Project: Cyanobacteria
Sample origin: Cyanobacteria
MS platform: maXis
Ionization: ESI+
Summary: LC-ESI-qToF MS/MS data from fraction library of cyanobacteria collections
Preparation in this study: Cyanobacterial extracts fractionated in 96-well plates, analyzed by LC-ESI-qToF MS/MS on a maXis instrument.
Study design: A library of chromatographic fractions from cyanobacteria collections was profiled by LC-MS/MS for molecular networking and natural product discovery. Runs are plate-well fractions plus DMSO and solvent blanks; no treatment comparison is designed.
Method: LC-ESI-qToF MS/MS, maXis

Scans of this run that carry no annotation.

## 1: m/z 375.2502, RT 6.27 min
MZ <- c(234.161, 247.134, 248.175, 263.128, 291.161, 295.096, 301.148, 355.660, 356.179, 375.251)
h <- c(9, 7, 7, 8, 9, 7, 12, 16, 8, 100)

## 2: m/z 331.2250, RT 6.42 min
MZ <- c(107.086, 151.074, 204.110, 245.113, 247.125, 290.932, 315.196, 328.701, 329.239, 331.223)
h <- c(8, 9, 11, 25, 9, 9, 9, 10, 12, 100)

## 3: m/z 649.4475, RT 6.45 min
MZ <- c(165.120, 271.120, 339.851, 351.249, 375.249, 427.231, 440.505, 481.189, 607.785, 649.448)
h <- c(7, 7, 7, 8, 7, 7, 8, 7, 7, 100)

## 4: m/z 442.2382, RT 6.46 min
MZ <- c(121.067, 133.089, 165.087, 205.082, 247.210, 315.179, 316.186, 331.227, 399.229, 442.238)
h <- c(8, 8, 6, 7, 8, 26, 10, 12, 7, 100)

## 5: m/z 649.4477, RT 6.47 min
MZ <- c(116.083, 221.866, 226.946, 257.125, 294.126, 331.225, 341.169, 421.148, 448.752, 649.448)
h <- c(8, 10, 9, 8, 9, 8, 8, 8, 9, 100)

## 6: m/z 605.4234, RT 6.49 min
MZ <- c(149.060, 173.083, 226.961, 228.126, 262.002, 291.190, 365.236, 367.228, 530.275, 605.420)
h <- c(6, 7, 6, 7, 8, 6, 7, 6, 8, 100)

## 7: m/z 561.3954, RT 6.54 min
MZ <- c(129.076, 179.102, 180.055, 223.092, 275.024, 336.674, 371.171, 385.413, 537.500, 561.401)
h <- c(9, 8, 8, 8, 7, 8, 8, 9, 10, 100)

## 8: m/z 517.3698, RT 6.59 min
MZ <- c(104.060, 165.130, 289.140, 304.723, 310.987, 443.984, 474.788, 498.495, 514.305, 517.371)
h <- c(5, 5, 5, 5, 5, 5, 6, 14, 5, 100)

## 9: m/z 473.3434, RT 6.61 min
MZ <- c(269.945, 345.000, 359.225, 410.696, 421.144, 423.185, 430.178, 433.350, 464.441, 473.346)
h <- c(9, 8, 8, 8, 8, 9, 10, 9, 9, 100)

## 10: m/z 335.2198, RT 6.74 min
MZ <- c(179.108, 206.126, 234.160, 235.129, 235.159, 247.132, 248.176, 275.161, 333.227, 335.218)
h <- c(9, 12, 100, 25, 25, 8, 8, 22, 9, 38)

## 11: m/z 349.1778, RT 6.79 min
MZ <- c(128.053, 144.094, 185.048, 188.093, 247.060, 278.922, 329.206, 347.208, 347.262, 349.177)
h <- c(11, 11, 10, 11, 11, 11, 14, 23, 13, 100)

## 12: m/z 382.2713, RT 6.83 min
MZ <- c(147.120, 155.080, 178.099, 199.080, 271.992, 324.027, 348.063, 359.024, 366.709, 382.271)
h <- c(4, 4, 3, 4, 3, 4, 4, 3, 5, 100)

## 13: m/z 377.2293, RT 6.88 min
MZ <- c(116.145, 185.159, 199.926, 269.030, 275.159, 278.155, 295.191, 313.178, 375.248, 377.228)
h <- c(6, 5, 5, 5, 5, 5, 7, 5, 34, 100)

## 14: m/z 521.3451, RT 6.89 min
MZ <- c(211.102, 243.128, 403.188, 442.479, 498.496, 498.557, 498.993, 508.001, 518.357, 521.341)
h <- c(6, 6, 6, 6, 10, 6, 6, 6, 6, 100)

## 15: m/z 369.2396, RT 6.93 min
MZ <- c(125.017, 140.044, 233.122, 242.142, 253.135, 265.141, 294.175, 349.234, 367.244, 369.240)
h <- c(8, 6, 5, 5, 5, 33, 7, 11, 18, 100)

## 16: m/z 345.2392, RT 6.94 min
MZ <- c(92.030, 118.038, 142.099, 195.026, 241.115, 273.149, 301.013, 301.180, 343.227, 345.240)
h <- c(7, 8, 8, 8, 9, 14, 9, 8, 24, 100)

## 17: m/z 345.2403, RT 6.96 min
MZ <- c(205.166, 222.901, 249.736, 259.132, 264.974, 282.922, 286.927, 327.198, 343.227, 345.239)
h <- c(2, 3, 2, 4, 2, 2, 2, 3, 9, 100)

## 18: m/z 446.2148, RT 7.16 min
MZ <- c(91.055, 133.976, 167.034, 189.085, 285.116, 339.194, 343.165, 353.184, 444.335, 446.216)
h <- c(13, 8, 9, 8, 13, 8, 11, 9, 10, 100)

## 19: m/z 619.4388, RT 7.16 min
MZ <- c(107.084, 286.941, 353.166, 459.786, 463.326, 469.206, 517.266, 568.405, 617.440, 619.439)
h <- c(6, 7, 7, 7, 7, 8, 8, 7, 6, 100)

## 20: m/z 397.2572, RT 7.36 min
MZ <- c(141.085, 155.088, 209.099, 213.040, 227.147, 247.085, 285.099, 325.175, 381.204, 397.256)
h <- c(9, 7, 8, 7, 8, 7, 10, 8, 13, 100)

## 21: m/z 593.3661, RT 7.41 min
MZ <- c(152.826, 241.100, 312.143, 343.218, 396.118, 434.851, 464.338, 474.086, 524.398, 593.366)
h <- c(9, 6, 7, 16, 7, 7, 7, 7, 7, 100)

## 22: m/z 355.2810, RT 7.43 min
MZ <- c(156.170, 177.130, 179.148, 195.133, 204.048, 211.189, 216.125, 221.110, 348.691, 355.282)
h <- c(7, 10, 7, 8, 8, 7, 8, 9, 7, 100)

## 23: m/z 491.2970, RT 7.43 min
MZ <- c(184.064, 207.104, 237.151, 271.172, 283.083, 285.180, 392.310, 405.190, 445.175, 491.296)
h <- c(15, 7, 7, 7, 7, 7, 7, 7, 8, 100)

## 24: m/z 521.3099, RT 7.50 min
MZ <- c(207.144, 245.131, 385.227, 486.139, 499.007, 507.494, 518.282, 519.304, 519.373, 521.309)
h <- c(12, 12, 13, 11, 11, 23, 12, 15, 11, 100)

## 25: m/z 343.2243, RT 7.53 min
MZ <- c(117.069, 131.086, 183.117, 281.190, 285.170, 299.199, 327.228, 328.225, 341.202, 343.225)
h <- c(4, 5, 5, 10, 5, 10, 8, 5, 4, 100)

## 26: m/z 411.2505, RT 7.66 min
MZ <- c(164.081, 203.105, 324.210, 341.211, 353.207, 365.207, 366.211, 393.240, 394.234, 411.249)
h <- c(15, 16, 20, 18, 18, 100, 13, 57, 28, 54)

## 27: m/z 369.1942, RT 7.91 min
MZ <- c(146.067, 147.120, 181.127, 240.287, 263.128, 281.143, 295.153, 297.182, 323.214, 369.196)
h <- c(13, 15, 13, 13, 24, 33, 15, 20, 13, 100)

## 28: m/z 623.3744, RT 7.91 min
MZ <- c(136.004, 228.093, 263.124, 307.222, 377.262, 439.729, 551.354, 595.334, 596.333, 623.379)
h <- c(4, 4, 5, 5, 4, 3, 16, 5, 4, 100)

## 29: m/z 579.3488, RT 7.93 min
MZ <- c(138.099, 139.083, 143.111, 157.124, 318.665, 507.329, 557.652, 575.836, 577.368, 579.349)
h <- c(8, 8, 9, 13, 9, 21, 8, 8, 10, 100)

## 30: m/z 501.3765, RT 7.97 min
MZ <- c(226.951, 241.134, 288.159, 307.229, 335.233, 363.250, 369.241, 443.812, 498.177, 501.375)
h <- c(13, 9, 9, 9, 10, 12, 9, 9, 17, 100)

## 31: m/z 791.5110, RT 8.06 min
MZ <- c(100.085, 256.108, 272.131, 273.136, 399.245, 448.263, 725.317, 787.490, 789.462, 791.513)
h <- c(7, 7, 8, 7, 7, 7, 7, 7, 7, 100)

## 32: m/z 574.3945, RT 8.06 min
MZ <- c(117.057, 167.108, 185.194, 253.157, 301.141, 308.224, 431.228, 536.522, 557.361, 574.390)
h <- c(63, 36, 40, 38, 65, 48, 44, 36, 37, 100)

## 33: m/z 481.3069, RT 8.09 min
MZ <- c(147.118, 193.124, 198.079, 240.139, 263.160, 279.119, 285.112, 397.196, 479.328, 481.302)
h <- c(8, 8, 8, 9, 10, 8, 8, 8, 15, 100)

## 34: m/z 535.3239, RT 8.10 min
MZ <- c(199.056, 337.163, 409.185, 445.295, 449.214, 450.214, 463.302, 464.310, 507.299, 535.323)
h <- c(2, 3, 3, 2, 4, 2, 11, 3, 2, 100)

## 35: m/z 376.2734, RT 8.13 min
MZ <- c(112.030, 182.103, 197.133, 263.150, 300.878, 307.223, 315.104, 318.217, 374.269, 376.275)
h <- c(34, 30, 37, 33, 36, 46, 35, 34, 100, 80)

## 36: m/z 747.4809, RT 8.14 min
MZ <- c(224.130, 369.235, 387.250, 393.202, 430.219, 469.016, 492.806, 521.284, 709.378, 747.484)
h <- c(8, 11, 8, 14, 14, 8, 8, 8, 12, 100)

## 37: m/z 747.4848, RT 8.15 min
MZ <- c(161.066, 385.231, 387.245, 388.255, 389.258, 709.371, 710.389, 744.457, 744.957, 747.487)
h <- c(5, 4, 10, 8, 5, 10, 7, 5, 5, 100)

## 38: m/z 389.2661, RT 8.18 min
MZ <- c(179.067, 219.101, 219.140, 260.177, 263.163, 264.165, 301.177, 371.255, 387.254, 389.264)
h <- c(29, 17, 14, 23, 100, 26, 50, 15, 20, 57)

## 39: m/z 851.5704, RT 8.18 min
MZ <- c(158.104, 161.091, 247.067, 265.169, 309.154, 485.889, 641.508, 847.527, 850.050, 851.567)
h <- c(8, 8, 8, 9, 9, 9, 9, 10, 9, 100)

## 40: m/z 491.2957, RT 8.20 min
MZ <- c(169.023, 183.109, 186.154, 245.136, 284.156, 379.274, 419.276, 484.898, 489.294, 491.297)
h <- c(9, 9, 14, 14, 11, 12, 25, 10, 12, 100)

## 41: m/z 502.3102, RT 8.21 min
MZ <- c(223.133, 226.955, 259.162, 269.141, 405.890, 462.487, 498.958, 500.252, 500.326, 502.311)
h <- c(9, 8, 8, 9, 12, 9, 10, 9, 11, 100)

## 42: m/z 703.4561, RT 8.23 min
MZ <- c(113.060, 131.046, 226.956, 336.235, 362.934, 380.229, 430.921, 586.185, 701.441, 703.456)
h <- c(4, 4, 7, 4, 7, 4, 4, 4, 9, 100)

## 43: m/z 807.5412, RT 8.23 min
MZ <- c(110.952, 159.117, 272.163, 360.191, 380.870, 432.229, 441.250, 706.800, 803.511, 807.539)
h <- c(8, 7, 7, 12, 8, 7, 6, 7, 15, 100)

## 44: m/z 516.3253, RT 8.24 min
MZ <- c(151.116, 226.951, 235.123, 263.131, 309.278, 310.280, 379.287, 438.195, 514.355, 516.325)
h <- c(10, 12, 9, 9, 13, 10, 25, 10, 13, 100)

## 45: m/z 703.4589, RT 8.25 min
MZ <- c(158.969, 173.060, 193.091, 346.117, 362.924, 392.675, 423.246, 430.915, 559.214, 703.459)
h <- c(6, 8, 6, 6, 6, 6, 6, 6, 6, 100)

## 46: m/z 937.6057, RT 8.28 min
MZ <- c(135.003, 189.074, 327.234, 385.229, 398.208, 544.801, 687.138, 933.677, 934.417, 937.606)
h <- c(5, 5, 4, 4, 5, 4, 4, 5, 5, 100)

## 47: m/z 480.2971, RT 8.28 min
MZ <- c(246.895, 251.176, 257.160, 288.213, 309.276, 332.193, 442.785, 456.199, 468.270, 480.299)
h <- c(11, 9, 9, 9, 14, 10, 9, 9, 9, 100)

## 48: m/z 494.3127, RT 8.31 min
MZ <- c(197.790, 229.071, 245.121, 263.095, 270.323, 446.280, 449.218, 491.290, 492.298, 494.314)
h <- c(8, 7, 8, 9, 8, 9, 26, 46, 18, 100)

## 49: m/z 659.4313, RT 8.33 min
MZ <- c(133.086, 173.091, 173.133, 262.844, 268.772, 320.231, 365.270, 366.272, 628.395, 659.433)
h <- c(4, 4, 4, 4, 5, 5, 7, 5, 4, 100)

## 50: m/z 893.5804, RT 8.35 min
MZ <- c(205.155, 226.949, 365.264, 553.256, 554.256, 555.264, 576.888, 889.664, 890.614, 893.579)
h <- c(2, 3, 4, 13, 3, 3, 2, 2, 2, 100)

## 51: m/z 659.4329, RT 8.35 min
MZ <- c(165.128, 224.837, 244.925, 319.254, 321.174, 321.199, 331.156, 349.231, 657.352, 659.433)
h <- c(8, 8, 9, 8, 8, 7, 8, 8, 8, 100)

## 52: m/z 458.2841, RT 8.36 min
MZ <- c(179.041, 200.098, 213.137, 235.126, 276.935, 304.125, 367.209, 379.292, 412.250, 458.285)
h <- c(6, 7, 7, 6, 6, 6, 6, 7, 9, 100)

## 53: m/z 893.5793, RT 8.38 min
MZ <- c(135.119, 245.280, 265.127, 329.257, 397.196, 554.265, 801.513, 890.548, 891.576, 893.579)
h <- c(5, 6, 6, 5, 5, 8, 6, 6, 6, 100)

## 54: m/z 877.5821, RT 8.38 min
MZ <- c(133.070, 161.099, 215.132, 226.952, 309.273, 365.264, 479.230, 533.198, 721.201, 877.585)
h <- c(4, 5, 4, 5, 6, 7, 5, 6, 4, 100)

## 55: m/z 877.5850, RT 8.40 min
MZ <- c(80.970, 177.049, 277.793, 309.273, 375.204, 468.912, 536.222, 580.286, 595.327, 877.586)
h <- c(5, 5, 6, 6, 6, 5, 7, 9, 6, 100)

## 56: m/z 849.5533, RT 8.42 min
MZ <- c(236.140, 238.987, 347.266, 388.262, 712.408, 808.008, 845.597, 847.527, 848.022, 849.555)
h <- c(1, 1, 1, 2, 1, 1, 2, 2, 2, 100)

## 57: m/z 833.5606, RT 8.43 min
MZ <- c(118.948, 175.153, 185.149, 285.153, 494.557, 641.815, 717.421, 723.271, 735.489, 833.559)
h <- c(7, 9, 8, 7, 13, 7, 10, 8, 8, 100)

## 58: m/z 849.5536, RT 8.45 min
MZ <- c(235.132, 275.126, 344.258, 376.246, 424.811, 784.218, 827.860, 845.578, 847.539, 849.554)
h <- c(1, 1, 1, 1, 1, 1, 1, 2, 2, 100)

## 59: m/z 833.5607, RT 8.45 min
MZ <- c(133.065, 177.025, 185.162, 226.955, 329.207, 393.215, 659.304, 696.820, 766.472, 833.557)
h <- c(5, 6, 5, 4, 5, 5, 5, 5, 5, 100)

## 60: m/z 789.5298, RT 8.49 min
MZ <- c(145.094, 158.973, 317.160, 359.228, 399.210, 448.209, 472.312, 512.397, 659.290, 789.530)
h <- c(5, 5, 5, 6, 8, 8, 6, 6, 12, 100)

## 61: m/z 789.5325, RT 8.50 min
MZ <- c(141.068, 219.111, 312.213, 333.009, 336.224, 347.214, 362.233, 398.221, 448.223, 789.533)
h <- c(5, 4, 4, 4, 5, 5, 4, 5, 4, 100)

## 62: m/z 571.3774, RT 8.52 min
MZ <- c(159.031, 159.119, 209.094, 235.126, 259.002, 314.324, 553.945, 569.250, 569.356, 571.380)
h <- c(7, 9, 9, 8, 7, 8, 8, 9, 14, 100)

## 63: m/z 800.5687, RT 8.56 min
MZ <- c(170.103, 185.150, 213.055, 223.205, 319.148, 448.210, 459.218, 573.836, 685.901, 798.492)
h <- c(55, 100, 50, 51, 51, 81, 51, 59, 53, 74)

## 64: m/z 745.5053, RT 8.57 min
MZ <- c(226.950, 262.134, 433.229, 434.232, 490.277, 615.251, 652.860, 709.377, 743.447, 745.508)
h <- c(7, 4, 5, 4, 4, 4, 5, 21, 7, 100)

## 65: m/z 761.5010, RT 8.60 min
MZ <- c(135.084, 185.153, 377.204, 408.305, 416.228, 757.545, 758.576, 759.436, 759.482, 761.501)
h <- c(1, 1, 1, 1, 1, 1, 1, 1, 1, 100)

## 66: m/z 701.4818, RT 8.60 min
MZ <- c(235.135, 280.917, 307.229, 319.187, 594.342, 659.281, 660.283, 660.705, 666.427, 701.476)
h <- c(7, 7, 9, 11, 7, 39, 21, 7, 8, 100)

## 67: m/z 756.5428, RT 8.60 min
MZ <- c(109.064, 123.069, 185.152, 186.155, 248.163, 522.303, 712.383, 721.436, 753.455, 756.546)
h <- c(8, 9, 87, 32, 9, 9, 11, 9, 10, 100)

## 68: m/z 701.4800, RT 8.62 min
MZ <- c(361.238, 430.910, 451.205, 575.378, 625.777, 659.283, 660.290, 661.292, 697.370, 701.481)
h <- c(10, 8, 8, 6, 6, 51, 18, 6, 7, 100)

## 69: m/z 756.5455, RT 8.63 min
MZ <- c(137.060, 185.121, 185.154, 186.155, 432.207, 603.372, 711.389, 712.390, 723.474, 756.554)
h <- c(13, 14, 100, 17, 15, 21, 18, 17, 15, 78)

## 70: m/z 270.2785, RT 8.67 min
MZ <- c(134.950, 151.116, 158.923, 158.957, 223.160, 227.060, 247.837, 252.202, 253.056, 270.279)
h <- c(5, 5, 6, 10, 5, 7, 5, 7, 5, 100)

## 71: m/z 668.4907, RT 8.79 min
MZ <- c(158.966, 185.155, 186.156, 317.226, 345.218, 515.319, 547.154, 579.663, 624.478, 668.496)
h <- c(10, 100, 36, 10, 12, 10, 10, 10, 10, 88)

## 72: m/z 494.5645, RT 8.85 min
MZ <- c(142.073, 182.060, 220.935, 226.956, 288.921, 378.245, 381.292, 424.890, 465.793, 494.565)
h <- c(6, 6, 7, 9, 21, 6, 8, 9, 6, 100)

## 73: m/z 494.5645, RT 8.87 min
MZ <- c(180.958, 183.193, 202.127, 266.899, 288.923, 378.876, 419.679, 455.714, 474.254, 494.565)
h <- c(9, 10, 8, 11, 13, 11, 10, 10, 10, 100)

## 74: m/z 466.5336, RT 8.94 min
MZ <- c(93.073, 140.045, 147.118, 169.108, 182.009, 210.102, 227.138, 277.180, 362.783, 466.532)
h <- c(5, 4, 3, 4, 3, 3, 4, 3, 4, 100)

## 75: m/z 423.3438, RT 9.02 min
MZ <- c(144.072, 177.115, 247.038, 281.050, 288.922, 295.196, 308.238, 354.240, 385.146, 423.344)
h <- c(11, 11, 9, 9, 12, 16, 10, 11, 11, 100)

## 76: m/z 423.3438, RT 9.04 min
MZ <- c(216.925, 219.937, 245.230, 288.922, 295.189, 338.308, 392.903, 417.057, 421.223, 423.344)
h <- c(5, 5, 5, 15, 8, 5, 6, 5, 6, 100)

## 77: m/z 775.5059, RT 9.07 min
MZ <- c(226.948, 250.303, 272.130, 386.233, 398.220, 448.211, 494.569, 568.267, 575.698, 775.509)
h <- c(8, 7, 17, 7, 10, 22, 8, 8, 8, 100)

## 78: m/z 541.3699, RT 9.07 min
MZ <- c(252.167, 257.182, 463.039, 489.484, 497.749, 498.500, 538.332, 539.343, 539.851, 541.369)
h <- c(7, 6, 7, 7, 6, 12, 7, 13, 8, 100)

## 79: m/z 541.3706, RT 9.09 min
MZ <- c(216.828, 224.927, 230.072, 498.508, 523.313, 538.769, 539.345, 539.684, 539.842, 541.372)
h <- c(2, 2, 2, 2, 2, 2, 11, 2, 5, 100)

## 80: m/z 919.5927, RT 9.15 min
MZ <- c(107.961, 158.959, 226.955, 248.119, 301.175, 313.974, 492.319, 677.980, 789.984, 919.592)
h <- c(12, 10, 30, 10, 10, 11, 10, 18, 23, 100)

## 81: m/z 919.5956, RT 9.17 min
MZ <- c(158.966, 215.085, 433.939, 525.286, 789.994, 791.004, 813.536, 834.205, 917.587, 919.593)
h <- c(16, 15, 13, 14, 30, 16, 15, 15, 18, 100)

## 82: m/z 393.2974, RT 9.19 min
MZ <- c(177.126, 222.163, 264.789, 265.181, 290.181, 291.195, 292.197, 351.730, 375.287, 393.297)
h <- c(10, 15, 10, 16, 14, 62, 10, 10, 17, 100)

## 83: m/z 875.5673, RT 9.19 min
MZ <- c(217.083, 226.953, 262.131, 317.199, 364.202, 366.888, 372.176, 629.231, 701.791, 875.568)
h <- c(9, 9, 8, 10, 10, 8, 9, 10, 10, 100)

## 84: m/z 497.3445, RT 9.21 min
MZ <- c(158.961, 226.953, 263.160, 455.260, 478.507, 494.564, 495.321, 495.568, 495.828, 497.344)
h <- c(8, 13, 6, 4, 4, 81, 7, 47, 6, 100)

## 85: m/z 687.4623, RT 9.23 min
MZ <- c(210.039, 229.131, 367.037, 388.148, 401.292, 486.850, 499.971, 575.034, 615.493, 687.466)
h <- c(10, 10, 11, 11, 11, 9, 14, 11, 9, 100)

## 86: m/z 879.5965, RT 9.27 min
MZ <- c(161.081, 200.958, 204.167, 297.103, 356.251, 395.211, 483.256, 876.552, 877.561, 879.597)
h <- c(9, 9, 9, 9, 9, 9, 9, 16, 11, 100)

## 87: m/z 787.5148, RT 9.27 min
MZ <- c(147.108, 201.088, 220.939, 259.063, 267.970, 335.251, 448.215, 486.881, 505.255, 787.515)
h <- c(10, 11, 10, 11, 9, 10, 10, 11, 10, 100)

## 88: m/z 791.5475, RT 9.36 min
MZ <- c(232.090, 277.214, 447.901, 496.556, 727.769, 787.513, 788.491, 788.535, 789.516, 791.552)
h <- c(7, 6, 6, 6, 6, 7, 9, 6, 6, 100)

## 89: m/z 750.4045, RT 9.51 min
MZ <- c(90.979, 350.083, 521.912, 695.346, 709.379, 710.383, 711.376, 712.382, 713.399, 748.539)
h <- c(9, 9, 9, 8, 100, 59, 64, 18, 15, 12)

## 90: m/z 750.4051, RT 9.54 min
MZ <- c(694.355, 709.380, 710.387, 711.380, 712.375, 712.499, 713.396, 747.498, 748.484, 748.505)
h <- c(6, 100, 45, 39, 32, 6, 12, 18, 5, 7)

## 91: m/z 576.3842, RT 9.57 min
MZ <- c(137.135, 210.123, 288.923, 291.086, 506.867, 538.484, 561.442, 573.394, 574.399, 576.386)
h <- c(8, 8, 8, 8, 9, 8, 9, 12, 12, 100)

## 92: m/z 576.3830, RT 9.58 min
MZ <- c(135.010, 199.097, 217.119, 226.953, 325.308, 380.680, 442.868, 565.396, 574.397, 576.385)
h <- c(8, 8, 7, 10, 10, 7, 15, 8, 22, 100)

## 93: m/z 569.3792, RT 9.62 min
MZ <- c(226.951, 227.976, 298.236, 307.222, 327.151, 362.924, 368.878, 430.915, 524.447, 567.380)
h <- c(100, 36, 43, 38, 40, 83, 42, 62, 36, 59)

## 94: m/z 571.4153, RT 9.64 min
MZ <- c(234.150, 247.135, 368.274, 435.872, 445.205, 552.503, 557.407, 565.315, 569.374, 571.415)
h <- c(8, 8, 9, 9, 9, 9, 9, 10, 14, 100)

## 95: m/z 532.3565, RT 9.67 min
MZ <- c(177.118, 303.158, 395.733, 471.809, 496.822, 527.309, 529.383, 529.423, 530.527, 532.358)
h <- c(9, 9, 9, 9, 9, 9, 9, 9, 25, 100)

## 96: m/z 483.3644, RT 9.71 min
MZ <- c(242.282, 310.363, 311.879, 345.251, 372.172, 470.366, 480.549, 481.310, 481.553, 483.365)
h <- c(6, 6, 6, 5, 6, 5, 48, 6, 53, 100)

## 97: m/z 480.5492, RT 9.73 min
MZ <- c(179.188, 228.258, 240.303, 257.981, 291.272, 310.917, 434.992, 449.313, 478.525, 480.550)
h <- c(7, 5, 6, 5, 5, 6, 5, 5, 5, 100)

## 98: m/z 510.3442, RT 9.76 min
MZ <- c(119.033, 188.104, 348.168, 410.462, 442.880, 486.442, 507.930, 508.374, 508.550, 510.343)
h <- c(8, 13, 8, 11, 9, 9, 9, 8, 100, 94)

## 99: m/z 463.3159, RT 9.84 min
MZ <- c(157.060, 158.967, 210.033, 242.282, 402.244, 405.121, 406.260, 425.308, 460.281, 461.279)
h <- c(49, 45, 44, 50, 53, 46, 100, 50, 54, 54)

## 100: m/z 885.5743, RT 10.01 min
MZ <- c(301.138, 413.266, 414.268, 494.564, 495.299, 495.574, 496.302, 496.568, 497.307, 885.576)
h <- c(4, 33, 13, 22, 100, 5, 27, 3, 5, 6)

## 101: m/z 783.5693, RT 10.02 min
MZ <- c(226.950, 393.298, 394.299, 395.312, 413.268, 414.270, 512.794, 779.512, 779.568, 780.022)
h <- c(29, 100, 21, 15, 64, 28, 10, 12, 11, 10)

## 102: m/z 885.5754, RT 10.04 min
MZ <- c(158.964, 413.265, 414.269, 415.259, 494.565, 495.299, 495.568, 496.304, 497.304, 885.571)
h <- c(6, 44, 13, 5, 39, 100, 10, 32, 7, 10)

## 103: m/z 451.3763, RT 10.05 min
MZ <- c(133.086, 244.225, 265.331, 343.146, 347.893, 407.226, 413.266, 414.265, 448.874, 451.376)
h <- c(3, 3, 3, 3, 3, 4, 79, 14, 3, 100)

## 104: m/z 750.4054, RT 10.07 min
MZ <- c(226.956, 277.190, 413.265, 414.270, 693.365, 709.383, 710.382, 711.377, 712.382, 746.849)
h <- c(13, 12, 43, 12, 13, 100, 46, 57, 36, 14)

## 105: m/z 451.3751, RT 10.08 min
MZ <- c(248.740, 336.794, 341.250, 355.261, 413.265, 413.342, 414.267, 434.344, 449.490, 451.379)
h <- c(6, 6, 7, 6, 72, 6, 14, 7, 6, 100)

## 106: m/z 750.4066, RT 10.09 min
MZ <- c(79.103, 226.954, 413.265, 414.272, 693.342, 709.376, 710.383, 711.375, 712.385, 750.407)
h <- c(9, 10, 26, 12, 7, 100, 54, 40, 33, 10)

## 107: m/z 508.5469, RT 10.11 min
MZ <- c(237.184, 257.258, 284.298, 308.891, 413.267, 413.317, 471.789, 506.346, 506.552, 508.543)
h <- c(7, 6, 5, 6, 9, 5, 7, 6, 7, 100)

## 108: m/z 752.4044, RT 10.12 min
MZ <- c(226.953, 413.263, 414.266, 653.327, 655.318, 709.377, 710.386, 711.379, 712.378, 713.381)
h <- c(21, 16, 12, 11, 12, 100, 49, 62, 42, 11)

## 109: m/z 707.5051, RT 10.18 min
MZ <- c(139.035, 211.059, 223.131, 253.104, 293.136, 295.151, 319.233, 419.275, 504.372, 707.504)
h <- c(13, 8, 18, 8, 9, 9, 17, 10, 8, 100)

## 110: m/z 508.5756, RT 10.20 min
MZ <- c(210.169, 256.264, 261.107, 284.300, 306.893, 386.159, 413.268, 435.101, 439.158, 505.412)
h <- c(51, 71, 46, 61, 43, 39, 100, 50, 39, 41)

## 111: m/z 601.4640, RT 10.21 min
MZ <- c(175.108, 183.940, 213.140, 226.960, 298.965, 365.111, 379.915, 553.435, 599.419, 601.465)
h <- c(9, 10, 8, 21, 8, 8, 8, 9, 15, 100)

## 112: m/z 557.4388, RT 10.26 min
MZ <- c(150.000, 217.119, 261.140, 283.281, 322.660, 446.437, 515.399, 555.333, 555.392, 557.437)
h <- c(7, 8, 9, 7, 7, 7, 8, 7, 21, 100)

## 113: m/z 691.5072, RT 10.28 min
MZ <- c(158.964, 196.067, 226.949, 282.140, 335.141, 416.935, 477.328, 689.127, 689.513, 691.506)
h <- c(15, 10, 15, 18, 11, 10, 13, 11, 18, 100)

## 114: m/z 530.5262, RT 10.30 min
MZ <- c(111.044, 148.082, 226.952, 240.112, 430.900, 473.310, 526.820, 528.372, 528.544, 530.525)
h <- c(6, 6, 34, 5, 5, 6, 7, 6, 7, 100)

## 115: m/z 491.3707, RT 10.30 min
MZ <- c(158.974, 203.181, 216.925, 271.323, 371.244, 376.705, 403.283, 471.791, 489.387, 491.366)
h <- c(25, 25, 35, 25, 42, 36, 83, 45, 35, 100)

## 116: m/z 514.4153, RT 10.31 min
MZ <- c(183.109, 184.894, 226.954, 264.922, 290.156, 418.224, 507.651, 511.356, 512.438, 514.417)
h <- c(28, 27, 40, 26, 24, 28, 27, 63, 33, 100)

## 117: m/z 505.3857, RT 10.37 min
MZ <- c(169.108, 197.125, 213.115, 284.293, 293.208, 390.855, 417.292, 417.302, 419.267, 489.353)
h <- c(44, 44, 57, 62, 45, 46, 50, 100, 45, 65)

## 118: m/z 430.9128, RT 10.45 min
MZ <- c(51.978, 158.963, 184.893, 226.952, 228.156, 294.944, 320.863, 393.381, 428.722, 429.318)
h <- c(7, 16, 6, 100, 9, 9, 9, 6, 7, 12)
